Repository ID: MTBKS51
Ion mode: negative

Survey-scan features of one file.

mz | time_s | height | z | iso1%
1102.838 | 1023 | 5.4e1 | - | -
1153.847 | 1023 | 5.4e1 | - | -
1179.857 | 1023 | 5.1e1 | - | -
1175.875 | 1023 | 4.9e1 | - | -
944.734 | 1023 | 4.9e1 | - | -
1145.846 | 1023 | 4.3e1 | - | -
1227.877 | 1023 | 3.8e1 | - | -
1254.903 | 1023 | 3.8e1 | - | -
1025.614 | 1023 | 3.5e1 | - | -
691.548 | 1023 | 3.2e1 | - | -
1048.793 | 1023 | 2.9e1 | - | -
1058.801 | 1023 | 2.1e1 | - | -
918.692 | 1023 | 8.0e1 | 1 | 72
1103.836 | 1023 | 7.6e1 | - | -
924.727 | 1023 | 6.7e1 | - | -
829.635 | 1023 | 5.8e1 | - | -
1104.856 | 1023 | 5.4e1 | - | -
1403.935 | 1023 | 5.0e1 | - | -
1000.602 | 1023 | 4.3e1 | - | -
1178.863 | 1023 | 3.5e1 | - | -
657.485 | 1023 | 3.5e1 | - | -
1065.548 | 1023 | 2.6e1 | - | -
1160.828 | 1023 | 2.6e1 | - | -
805.622 | 1024 | 7.6e1 | - | -
1034.770 | 1024 | 6.8e1 | - | -
641.450 | 1024 | 5.9e1 | - | -
911.736 | 1024 | 5.7e1 | - | -
1198.885 | 1024 | 4.7e1 | - | -
1045.763 | 1024 | 3.2e1 | - | -
1140.823 | 1024 | 2.6e1 | - | -
468.359 | 1024 | 8.0e1 | - | -
966.787 | 1024 | 5.4e1 | - | -
1027.597 | 1024 | 3.3e1 | - | -
915.497 | 1025 | 5.3e1 | - | -
1241.888 | 1025 | 4.4e1 | - | -
945.707 | 1025 | 4.0e1 | - | -
871.690 | 1025 | 3.9e1 | - | -
395.270 | 1025 | 2.4e1 | - | -
1020.759 | 1025 | 2.1e1 | - | -
144.925 | 1025 | 6.2e1 | - | -
